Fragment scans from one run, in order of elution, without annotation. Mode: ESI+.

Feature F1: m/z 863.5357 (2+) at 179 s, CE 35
166.8718 6
173.4587 100
175.0883 8
175.0962 9
177.1115 33
190.3126 6
193.2906 7
199.1251 11
210.1618 7
221.1379 20
251.6644 8
255.3758 8
257.1136 8
283.1743 10
283.2033 6
375.4606 7
408.9320 8
559.5862 7
620.6594 8
831.1184 9
855.5226 10
994.6291 8

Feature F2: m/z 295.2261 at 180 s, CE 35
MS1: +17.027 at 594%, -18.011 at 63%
57.0696 48
67.0539 74
81.0696 60
93.0693 73
105.0697 62
135.1166 77
152.1901 53
277.2158 100

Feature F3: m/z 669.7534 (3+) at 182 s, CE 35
173.4573 79
177.1116 92
208.6543 27
221.1380 100
243.1508 63
283.1734 34
313.6582 32
361.8473 34
420.4873 37
465.6153 33
766.2913 33
813.9584 33
1967.8165 40

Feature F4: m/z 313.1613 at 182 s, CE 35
69.0695 15
70.0647 21
71.0853 21
81.0696 27
86.0964 22
89.0593 22
93.0695 18
95.0852 17
98.0597 30
114.1275 20
120.8697 15
126.0545 25
223.2045 29
231.2111 12
255.2142 25
313.1613 100

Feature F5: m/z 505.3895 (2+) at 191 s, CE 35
116.4972 11
123.9567 11
127.7210 12
133.0854 80
133.4641 10
135.5535 10
136.0331 11
147.1323 11
147.5333 10
147.5839 11
158.5444 13
173.4566 100
173.4658 28
174.0226 13
177.1116 32
221.1369 20
232.4414 14
233.3742 13
263.4414 15
269.2029 14
273.1684 15
287.6323 15
362.2227 24
362.7234 21
366.3574 13
481.6202 15
658.4470 18
820.9837 15

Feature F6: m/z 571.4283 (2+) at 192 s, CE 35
109.7905 9
113.2027 10
115.5528 11
116.1630 12
117.1077 12
123.8831 13
133.0854 100
142.3105 14
173.4544 83
173.4643 96
177.1114 49
208.8698 18
221.1376 22
229.5616 17
232.4005 16
249.5316 16
256.8513 17
261.1841 15
272.3611 20
303.4891 17
392.2608 19
428.2641 22
428.7616 19
450.7221 21
697.4407 22

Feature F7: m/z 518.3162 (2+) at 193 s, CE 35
100.6451 27
103.0386 66
103.4552 25
104.2271 32
107.4980 29
111.1650 30
111.7178 34
116.1580 32
120.8040 30
133.0855 52
134.4042 41
144.9549 42
147.3354 58
147.3452 86
147.3556 100
147.3656 64
147.3748 69
147.3841 44
147.7460 40
164.0151 49
173.4564 88
173.4635 62
252.5598 45
532.5645 50
538.8484 47
610.1990 53
731.8899 54
951.7419 55

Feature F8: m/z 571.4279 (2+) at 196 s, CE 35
107.8620 9
107.9879 12
110.2643 9
117.0903 10
127.2046 10
133.0854 87
164.0422 14
173.4538 23
173.4628 100
177.1113 50
199.1250 19
215.6600 13
221.1375 24
241.1465 17
310.5861 15
394.7433 15
413.1726 15
452.2368 17
608.2449 15
679.9769 15
685.6082 15

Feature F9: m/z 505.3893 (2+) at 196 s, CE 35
113.1098 10
117.0904 17
122.3140 9
133.0853 100
144.5869 12
144.5935 12
147.3197 15
147.3489 11
147.3570 29
147.3670 21
147.3763 17
153.5730 11
166.9737 17
168.9823 11
173.4588 38
177.1113 36
197.0579 14
199.1244 23
216.7492 14
221.1375 25
223.0933 14
224.7159 14
292.1679 15
362.2212 26
464.5235 16
789.4596 17
847.4333 16

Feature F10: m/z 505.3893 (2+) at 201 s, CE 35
99.6814 6
102.0674 8
117.8066 9
133.0854 68
173.4595 100
177.1118 41
183.4936 12
199.1247 14
203.9420 15
210.0686 12
213.3016 12
221.1369 16
240.5614 12
286.1009 13
300.9031 13
329.8934 13
362.2210 24
370.3911 15
613.1056 12
822.0701 14

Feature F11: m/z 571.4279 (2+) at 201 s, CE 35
109.5900 14
133.0857 100
147.3300 21
147.3401 31
147.3494 42
147.3590 44
147.3689 23
147.3797 28
150.5532 18
159.1269 19
173.4568 33
173.4633 20
177.1116 36
183.0942 19
221.1374 25
243.6528 30
379.7504 28
541.9169 24
629.4749 28
707.5446 27
937.6583 29

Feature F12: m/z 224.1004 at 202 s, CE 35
69.9190 60
78.9804 54
83.8857 68
95.1282 50
206.1172 100

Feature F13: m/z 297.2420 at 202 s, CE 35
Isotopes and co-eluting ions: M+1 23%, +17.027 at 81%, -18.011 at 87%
67.0540 100
70.0647 98
87.0743 68
95.0852 93
99.8821 62
103.0388 74
121.1011 71
153.1267 72
183.1366 79
279.2307 82

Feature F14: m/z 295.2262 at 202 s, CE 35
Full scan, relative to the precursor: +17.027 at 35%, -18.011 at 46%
67.0538 70
70.0649 83
72.0805 100
81.0695 65
154.1007 55
192.9900 52
253.1660 60
277.1901 97

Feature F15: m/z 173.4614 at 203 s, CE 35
50.3658 33
50.5784 25
50.7177 23
51.3327 27
57.2666 29
73.6419 29
75.4642 24
76.5561 31
79.9991 25
86.2269 26
95.5315 31
115.5951 27
134.3492 28
163.3595 36
173.4636 100

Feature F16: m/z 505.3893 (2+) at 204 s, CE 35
101.2879 10
133.0853 100
163.6859 15
171.0852 15
172.3070 16
173.4550 28
173.4639 48
176.4827 15
177.1114 75
181.4861 15
188.3226 15
199.1250 29
201.4349 16
221.1377 18
240.2634 15
362.2217 30
510.3885 17
547.3298 25
609.2701 20
654.1609 17
804.6513 17
980.6802 18

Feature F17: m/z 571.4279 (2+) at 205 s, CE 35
112.6543 9
123.5507 12
126.6992 10
128.9310 10
133.0854 100
134.0886 16
135.8527 11
136.2569 12
143.3539 13
148.6629 12
173.4560 52
177.1112 55
178.1151 15
188.0257 13
199.1243 16
221.1371 28
221.3526 15
232.7878 15
485.0019 14
485.7416 15
496.7594 15
508.5595 17
559.6915 15
563.4170 28
655.1960 16
949.7168 17
1043.0394 15
1098.4882 18

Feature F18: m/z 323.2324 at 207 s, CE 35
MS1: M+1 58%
62.9225 89
132.0971 99
144.1359 100

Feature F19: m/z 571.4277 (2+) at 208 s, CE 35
107.3493 9
113.4499 13
117.0904 14
129.0055 12
133.0853 100
134.0891 13
148.7684 12
158.3738 13
173.4596 67
173.7750 13
177.1114 58
181.3197 12
193.2821 14
193.2927 12
197.8869 14
210.1381 14
221.1375 33
224.0101 13
229.9870 15
262.2769 15
428.7631 29
527.8881 23
549.5480 17
752.5997 15

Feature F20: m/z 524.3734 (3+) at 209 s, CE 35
133.0856 87
147.3373 65
147.3456 73
147.3546 100
147.3632 74
147.3727 69
147.3805 56
154.0193 38
173.4567 69
193.5768 50
229.7835 49
237.5809 46
268.4897 46
376.4289 49
475.2654 47
507.4256 69
860.2068 46
1041.1591 55
1252.0518 57
1543.4485 64

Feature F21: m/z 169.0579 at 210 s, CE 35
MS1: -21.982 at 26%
53.0462 100
67.9228 78
95.0853 79
169.0580 97

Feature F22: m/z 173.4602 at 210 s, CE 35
55.0306 93
98.0786 100
147.9969 97
153.1468 88

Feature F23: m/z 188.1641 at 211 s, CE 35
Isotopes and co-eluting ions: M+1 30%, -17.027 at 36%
55.0539 15
58.0650 15
72.0805 34
100.0754 12
107.9625 10
128.1429 100
142.1223 21
188.1641 43

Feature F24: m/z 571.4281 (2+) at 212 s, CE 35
131.4191 12
133.0854 74
134.0884 15
137.1140 13
144.5110 13
152.5598 13
173.4597 100
177.1115 40
182.2818 15
192.7009 19
222.1145 15
229.2868 17
249.3082 15
271.7547 17
346.8444 18
428.7621 28
437.2797 21
563.4188 22
566.0288 19

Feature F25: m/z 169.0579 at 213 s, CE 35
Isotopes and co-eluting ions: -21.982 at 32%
51.9531 99
117.1116 94
160.0521 100

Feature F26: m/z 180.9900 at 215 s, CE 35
61.0538 7
64.3733 9
64.8881 8
80.7110 7
97.7841 8
116.9917 24
124.4142 8
154.2976 8
173.4609 100

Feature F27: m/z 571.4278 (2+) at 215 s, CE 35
110.8391 10
115.2381 12
133.0854 100
135.6284 12
138.1928 12
140.6204 14
141.7784 12
144.7187 14
144.8266 12
145.4761 15
163.1121 13
165.1234 18
171.0527 19
173.4607 54
177.1115 48
209.6543 15
221.1375 21
243.1505 19
255.3336 18
266.1653 16
316.1175 16
341.3388 21
428.7633 24
547.8068 20
563.4210 18
821.3414 19
861.6611 22

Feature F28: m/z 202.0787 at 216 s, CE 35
52.9130 3
86.0926 3
88.0013 4
95.0163 3
95.9130 3
97.8720 3
135.0233 3
171.1040 3
202.0774 100

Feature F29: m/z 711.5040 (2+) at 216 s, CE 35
123.4695 33
133.0851 88
147.3416 66
147.3497 62
147.3601 100
147.3696 83
148.8524 39
153.0673 46
156.7205 49
157.7755 38
173.4603 97
178.6626 44
192.3997 41
213.4401 41
221.7794 47
276.0739 47
316.2362 49
326.5771 49
373.8433 53
395.8995 47
477.9071 49
867.6393 56
1294.2340 58

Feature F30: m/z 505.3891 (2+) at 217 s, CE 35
121.8692 12
123.9787 13
133.0853 100
145.4016 13
156.7298 15
167.7043 14
171.3575 17
173.4603 98
177.1115 44
190.5860 17
221.1378 28
278.9514 19
293.4705 17
295.2450 16
296.6429 18
307.3958 20
362.2215 48
428.9675 16
429.0540 18
482.3561 20
503.3042 29
677.2278 21

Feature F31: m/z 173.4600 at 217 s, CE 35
56.1770 41
57.8570 39
65.6569 40
67.4954 40
79.2428 40
83.0099 46
98.9776 48
147.3387 57
147.3471 59
147.3569 100
147.3663 65
147.3758 44
173.4632 90

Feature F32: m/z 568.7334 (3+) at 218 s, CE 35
142.8812 39
145.8365 40
147.3428 62
147.3526 58
147.3610 78
147.3687 41
147.3783 55
147.5014 38
173.4566 72
173.4640 77
187.5386 53
202.8266 58
344.5305 57
381.6234 55
420.2757 62
551.4498 100
573.8069 54
670.3261 56
773.8304 55
805.6334 60
908.5829 54
1064.7091 55
1179.4865 68
1475.9722 67

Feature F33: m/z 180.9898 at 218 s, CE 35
60.0673 47
111.8770 45
116.9917 100
156.9935 46

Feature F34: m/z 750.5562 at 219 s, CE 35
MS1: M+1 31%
88.1117 91
98.0440 6
169.0252 10
176.9124 9
212.0350 11
299.1379 13
327.0772 17
383.1402 39
439.2033 39
481.0182 12
495.2654 94
495.5724 11
551.3284 44
567.7323 12
573.6731 13
607.3901 56
663.4523 100
679.5071 13
721.2999 12
750.5527 33

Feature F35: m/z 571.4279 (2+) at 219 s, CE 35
112.3224 13
112.8883 14
114.4360 12
133.0854 100
134.0886 23
148.3201 13
153.2589 13
173.4594 88
174.3043 13
176.3653 14
177.1116 43
186.3421 15
210.0364 15
221.1380 22
244.1954 18
260.9624 17
283.8420 17
305.9255 19
428.7635 32
560.2245 20
591.3585 21
635.3823 17
907.8644 19

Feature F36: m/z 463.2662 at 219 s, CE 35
75.7763 24
95.3859 26
144.8837 24
173.4569 100
267.0582 31
297.2736 26

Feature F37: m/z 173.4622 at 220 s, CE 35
53.0156 13
54.6866 12
69.8047 13
71.9771 13
73.8389 14
81.2623 13
96.8646 13
97.7400 12
173.4615 100

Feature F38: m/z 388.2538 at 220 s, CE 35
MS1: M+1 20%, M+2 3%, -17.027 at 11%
75.0480 36
78.0962 33
79.8720 38
87.0433 37
89.0594 100
106.0619 38
116.1227 34
130.9007 32
134.0888 45
159.8883 35
181.9185 42
196.8255 47
319.2304 38
320.2863 37

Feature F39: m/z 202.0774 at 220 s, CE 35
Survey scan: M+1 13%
55.0540 4
63.0108 3
137.9857 3
143.0733 3
155.8601 3
202.0771 100

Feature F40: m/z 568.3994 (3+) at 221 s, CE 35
147.3245 30
147.3333 45
147.3425 46
147.3502 63
147.3589 100
147.3681 57
147.3761 40
147.3844 37
153.2502 32
173.4572 76
173.4648 34
174.9138 32
177.1119 50
193.1323 40
211.7977 33
214.5186 38
221.5450 36
283.1273 43
297.3573 35
363.7885 71
395.8983 36
428.8381 39
551.4498 79
566.8558 46
631.3066 44
791.7971 44
1310.1439 48
1635.5691 45

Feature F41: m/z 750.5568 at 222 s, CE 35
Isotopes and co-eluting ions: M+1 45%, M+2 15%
88.1117 85
94.9521 8
104.0325 9
105.9786 10
134.8209 12
168.2154 15
168.8030 17
199.7778 15
383.1407 32
426.1533 16
439.2033 43
495.2658 93
551.3239 36
607.3904 48
663.4527 100

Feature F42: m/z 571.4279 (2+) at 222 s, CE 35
108.8748 6
109.1749 6
117.0904 8
122.7524 8
124.4901 7
133.0854 71
134.0890 12
147.2041 9
162.4282 9
173.4596 100
177.1115 25
177.4921 10
189.4278 10
191.2160 9
258.2359 9
271.8719 10
281.5974 11
371.8656 10
426.7150 11
470.7150 12
609.6007 12
893.2434 11

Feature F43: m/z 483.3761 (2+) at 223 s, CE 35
98.8979 21
106.9203 21
112.3076 22
115.1978 25
133.0854 100
147.0583 26
147.3324 27
147.3416 38
147.3508 46
147.3614 65
147.3712 58
147.3792 28
156.9838 28
170.8381 36
173.4614 66
177.1111 49
198.5086 30
283.1738 47
329.3312 36
354.1645 57
382.8669 35
438.9686 37
633.2792 34
636.8801 37
817.3038 49
902.5692 35

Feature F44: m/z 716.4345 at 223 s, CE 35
89.0598 100
105.0700 61
110.8968 36
131.0567 40
132.8891 37
133.0863 52
230.1597 39
251.2720 39
624.6431 42
642.3236 42
688.1613 40

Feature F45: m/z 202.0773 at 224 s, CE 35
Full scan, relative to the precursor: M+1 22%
93.8762 4
143.0725 5
147.8753 3
185.8515 4
202.0771 100

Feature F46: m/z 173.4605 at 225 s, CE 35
54.3045 42
57.0537 44
63.9687 48
67.4976 48
80.4245 47
92.7564 47
116.5767 48
116.6430 45
147.3367 70
147.3456 61
147.3549 100
147.3638 83
147.3732 76
147.3810 43
171.0820 48
173.4565 56

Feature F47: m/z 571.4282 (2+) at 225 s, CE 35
107.1044 10
115.2283 10
117.0903 17
133.0853 100
153.9683 14
161.4669 12
173.4558 19
173.4633 23
177.1115 52
178.1144 14
178.8697 13
182.4233 15
182.7920 15
184.0318 16
186.3982 14
191.6262 16
199.1246 23
221.6398 17
254.6609 18
283.1753 18
428.7618 28
549.1203 20
645.1287 16
776.3366 22

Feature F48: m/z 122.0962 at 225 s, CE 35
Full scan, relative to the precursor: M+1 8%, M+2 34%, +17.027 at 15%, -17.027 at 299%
77.0382 2
79.0539 16
95.0487 15
103.0538 10
105.0694 100
122.0959 3

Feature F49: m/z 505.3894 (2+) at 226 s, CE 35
102.1614 8
103.4456 7
106.1144 9
115.6765 10
117.0906 11
117.5029 10
126.2702 10
127.3402 10
133.0853 100
133.9606 11
144.9502 11
153.0617 12
153.5390 11
166.3796 13
173.4539 43
173.4640 70
177.1118 36
196.1145 12
198.8261 13
208.2986 14
216.9891 15
221.1377 24
237.7742 13
382.8529 17
446.1802 14
490.5538 15
915.7513 16

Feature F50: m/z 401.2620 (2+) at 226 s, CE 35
87.0417 42
89.0592 66
100.6567 48
103.7092 48
103.9052 49
103.9904 41
107.8756 55
128.1263 62
147.4485 55
157.0463 56
157.3827 55
173.4558 100
179.0860 59
186.5128 60
189.9681 65
191.7767 62
192.8078 67
194.3883 61
204.6647 61
212.1682 66
220.9617 71
269.9340 74
424.9130 76
476.5623 78
760.0464 74

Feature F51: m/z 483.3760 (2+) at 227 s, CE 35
116.9110 27
119.1503 26
129.7928 30
133.0853 100
135.2890 30
145.1492 32
147.3268 30
147.3367 37
147.3461 55
147.3553 88
147.3647 48
147.3744 37
157.2643 28
159.4009 35
161.3745 36
166.4844 33
173.4571 70
173.4649 51
174.4387 34
177.1114 81
188.7665 39
200.8002 37
212.3635 37
214.8244 36
218.1967 43
221.1374 40
301.8639 48
788.7208 45

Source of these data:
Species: Homo sapiens
Instrument: Obitrap ID-X Tribrid
Sample: clinical group: deceased body donor; decomposition stage: Skeletonised; material: tibial bone; time: 872 days post-mortem; method: HILIC, positive ESI, metabolomics
Study: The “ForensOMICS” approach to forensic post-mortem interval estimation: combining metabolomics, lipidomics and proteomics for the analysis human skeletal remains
